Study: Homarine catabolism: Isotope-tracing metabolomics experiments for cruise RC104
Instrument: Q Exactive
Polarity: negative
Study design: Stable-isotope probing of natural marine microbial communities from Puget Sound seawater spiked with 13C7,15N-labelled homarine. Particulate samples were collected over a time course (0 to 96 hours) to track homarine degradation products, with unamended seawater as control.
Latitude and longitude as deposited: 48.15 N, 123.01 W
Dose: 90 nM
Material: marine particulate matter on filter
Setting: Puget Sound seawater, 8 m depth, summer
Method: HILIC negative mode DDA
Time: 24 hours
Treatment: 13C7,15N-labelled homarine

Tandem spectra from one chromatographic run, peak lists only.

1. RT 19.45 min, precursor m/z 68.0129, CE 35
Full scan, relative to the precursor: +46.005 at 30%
68.0130 100
50.0024 33
65.9974 3

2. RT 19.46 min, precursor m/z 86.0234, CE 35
86.0235 100
51.3001 5
51.7761 4

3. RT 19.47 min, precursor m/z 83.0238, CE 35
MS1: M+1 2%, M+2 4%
83.0239 100
65.0133 2
65.9974 1
56.0004 1

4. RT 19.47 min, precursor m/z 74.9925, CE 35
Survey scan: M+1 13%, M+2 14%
74.9926 100
59.9662 3
72.9920 1

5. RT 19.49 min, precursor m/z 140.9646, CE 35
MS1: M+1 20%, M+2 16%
74.9926 100
63.9613 10
114.0085 4

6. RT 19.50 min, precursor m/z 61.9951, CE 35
61.9872 100
61.9952 41
60.9919 1

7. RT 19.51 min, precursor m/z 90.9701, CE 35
90.9702 100
74.9896 10
50.0024 8
64.0180 1
59.9661 1

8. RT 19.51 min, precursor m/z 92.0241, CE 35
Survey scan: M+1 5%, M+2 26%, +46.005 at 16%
65.0134 100
92.0242 63
50.0025 7

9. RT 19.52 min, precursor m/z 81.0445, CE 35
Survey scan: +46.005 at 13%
81.0446 100
65.0133 17
64.0181 5
78.9578 1

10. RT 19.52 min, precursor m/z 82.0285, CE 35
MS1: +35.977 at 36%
82.0286 100
65.9973 10
64.0181 6
66.0085 5
55.0177 1

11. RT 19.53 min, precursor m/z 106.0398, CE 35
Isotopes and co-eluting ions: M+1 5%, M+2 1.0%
106.0399 100
65.0133 15
64.0181 11
79.0290 1

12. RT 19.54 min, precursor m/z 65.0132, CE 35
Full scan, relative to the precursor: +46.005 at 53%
65.0133 100
64.0055 3

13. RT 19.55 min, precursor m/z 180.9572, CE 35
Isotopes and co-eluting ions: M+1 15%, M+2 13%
74.9926 100
140.9647 43
158.9754 19

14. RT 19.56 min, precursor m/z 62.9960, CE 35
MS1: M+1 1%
62.9962 100
60.9919 1

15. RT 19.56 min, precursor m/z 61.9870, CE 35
61.9872 100
61.9952 41
60.9920 1

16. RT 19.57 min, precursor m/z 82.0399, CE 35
82.0398 100
65.9973 19
64.0181 11
66.0085 11
55.0177 2
73.0716 2

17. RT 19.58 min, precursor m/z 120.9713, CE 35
94.9918 100
120.9712 29

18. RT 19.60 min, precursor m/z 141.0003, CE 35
74.9926 100
63.9613 12
141.0005 8
99.0554 5

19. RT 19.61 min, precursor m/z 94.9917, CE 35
94.9919 100
76.9689 84

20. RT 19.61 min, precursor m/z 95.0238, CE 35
76.9689 100

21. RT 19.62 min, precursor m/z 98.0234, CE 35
98.0235 100
66.0085 5
70.0286 3
80.0127 2
72.1036 2

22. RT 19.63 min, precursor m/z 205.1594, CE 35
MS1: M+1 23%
205.1593 100
56.9946 4
164.9387 3
190.9180 1
90.9700 1
138.9134 1
178.0613 1
163.0618 1
59.9841 1
82.0398 1
148.0507 1
65.0133 1
136.0507 1
121.0397 1

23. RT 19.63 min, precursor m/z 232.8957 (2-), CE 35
232.8958 100
219.9062 39
214.9262 24
413.8333 23
356.8383 10
166.9234 10
439.8126 9
210.9171 6
250.9096 5
74.9926 4
192.9186 4
156.9428 4
148.9611 4
188.9183 4

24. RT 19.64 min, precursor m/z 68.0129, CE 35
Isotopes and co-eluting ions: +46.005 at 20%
68.0130 100
50.0024 39
65.9973 3

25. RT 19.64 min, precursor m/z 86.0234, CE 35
86.0235 100
60.6347 5
83.5926 4
58.9787 4
82.8734 4
57.2074 4

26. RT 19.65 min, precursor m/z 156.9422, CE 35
90.9702 100
93.0527 10
130.0401 6
156.9427 5

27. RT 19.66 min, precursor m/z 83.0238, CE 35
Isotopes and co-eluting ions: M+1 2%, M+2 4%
83.0239 100
65.0134 2

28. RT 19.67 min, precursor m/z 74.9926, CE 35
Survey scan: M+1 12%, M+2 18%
74.9926 100
59.9661 3
72.9919 1
57.9922 1

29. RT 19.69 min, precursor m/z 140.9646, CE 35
74.9926 100
63.9612 13
99.0552 5

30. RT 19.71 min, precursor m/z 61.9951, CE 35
61.9872 100
61.9952 41
60.9919 1

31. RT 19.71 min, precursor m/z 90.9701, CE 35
90.9702 100
74.9896 13
50.0025 5
59.9661 1
64.0181 1
51.9359 1
70.0821 1
73.9490 1

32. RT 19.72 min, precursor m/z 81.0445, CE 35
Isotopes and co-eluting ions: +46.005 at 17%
81.0446 100
65.0133 17
64.0181 4

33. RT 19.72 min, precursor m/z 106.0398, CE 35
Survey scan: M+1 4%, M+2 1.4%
106.0399 100
65.0133 15
64.0181 11
79.0289 1

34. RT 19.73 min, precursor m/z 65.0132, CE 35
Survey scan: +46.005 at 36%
65.0133 100
64.0055 2

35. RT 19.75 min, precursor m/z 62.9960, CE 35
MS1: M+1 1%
62.9962 100

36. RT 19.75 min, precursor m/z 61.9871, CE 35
61.9872 100
61.9952 42
60.9919 1

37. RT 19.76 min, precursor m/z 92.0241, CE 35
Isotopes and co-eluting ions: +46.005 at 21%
65.0133 100
92.0242 64
50.0024 7

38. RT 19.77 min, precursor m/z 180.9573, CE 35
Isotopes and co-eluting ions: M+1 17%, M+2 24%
74.9926 100
140.9646 49
158.9754 16
180.9572 4

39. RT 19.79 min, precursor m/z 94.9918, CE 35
94.9918 100
76.9688 83

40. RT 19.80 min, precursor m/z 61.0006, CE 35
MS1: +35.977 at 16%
60.9919 100

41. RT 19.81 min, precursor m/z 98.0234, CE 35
98.0236 100
70.0287 3
80.0241 3
66.0086 2
73.9268 2
83.0036 2
83.0622 2
63.0372 1

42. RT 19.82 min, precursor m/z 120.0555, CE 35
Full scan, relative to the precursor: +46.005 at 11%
120.0557 100
94.9919 22
65.0133 4
79.0290 4
65.9972 1
105.0322 1
93.0084 1
61.9871 1
80.9827 1

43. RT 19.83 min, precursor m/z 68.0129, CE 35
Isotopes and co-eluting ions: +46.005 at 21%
68.0130 100
50.0024 35
65.9974 3

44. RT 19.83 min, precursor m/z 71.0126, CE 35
71.0127 100
55.4831 11
50.8067 11
55.4699 9
57.8492 9
61.7329 9

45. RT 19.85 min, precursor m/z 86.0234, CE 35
86.0235 100
69.5033 6
59.0341 6
78.0373 5
54.7347 5
53.8232 4
73.3421 4
66.7061 4

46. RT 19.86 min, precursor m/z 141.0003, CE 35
74.9926 100
63.9613 12
141.0004 11
99.0552 4

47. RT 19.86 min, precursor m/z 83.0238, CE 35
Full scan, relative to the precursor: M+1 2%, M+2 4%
83.0239 100
65.0133 2
68.0004 1

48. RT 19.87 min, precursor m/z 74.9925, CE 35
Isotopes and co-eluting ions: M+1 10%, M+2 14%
74.9927 100
59.9662 4
57.9923 1
72.9919 1

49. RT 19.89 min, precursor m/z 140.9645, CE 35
74.9926 100
63.9613 12

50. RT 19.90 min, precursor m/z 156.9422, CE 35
90.9701 100
93.0527 9
156.9426 6
130.0400 5

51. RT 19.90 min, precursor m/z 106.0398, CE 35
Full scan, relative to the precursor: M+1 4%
106.0399 100
65.0133 16
64.0181 11
79.0290 1

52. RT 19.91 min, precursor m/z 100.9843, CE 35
58.0286 100
56.9946 70
74.9926 53
60.9919 48

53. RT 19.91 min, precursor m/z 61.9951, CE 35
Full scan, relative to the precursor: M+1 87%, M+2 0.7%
61.9872 100
61.9952 41
60.9919 1

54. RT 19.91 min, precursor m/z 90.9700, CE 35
90.9701 100
74.9895 10
50.0024 8
64.0181 1
75.9610 1
72.8806 1
68.9557 1

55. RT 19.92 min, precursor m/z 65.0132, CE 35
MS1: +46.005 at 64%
65.0133 100
64.0055 2
64.9691 1

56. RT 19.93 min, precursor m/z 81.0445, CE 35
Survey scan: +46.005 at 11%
81.0446 100
65.0133 18
64.0180 4

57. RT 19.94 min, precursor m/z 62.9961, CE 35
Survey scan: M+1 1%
62.9962 100
60.9919 1

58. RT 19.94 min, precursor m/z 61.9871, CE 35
61.9872 100
61.9952 42
60.9919 1

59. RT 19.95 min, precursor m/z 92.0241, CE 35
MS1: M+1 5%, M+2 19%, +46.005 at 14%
65.0133 100
92.0242 58
50.0024 7

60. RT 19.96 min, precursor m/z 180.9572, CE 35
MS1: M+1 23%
74.9926 100
140.9646 42
158.9752 15
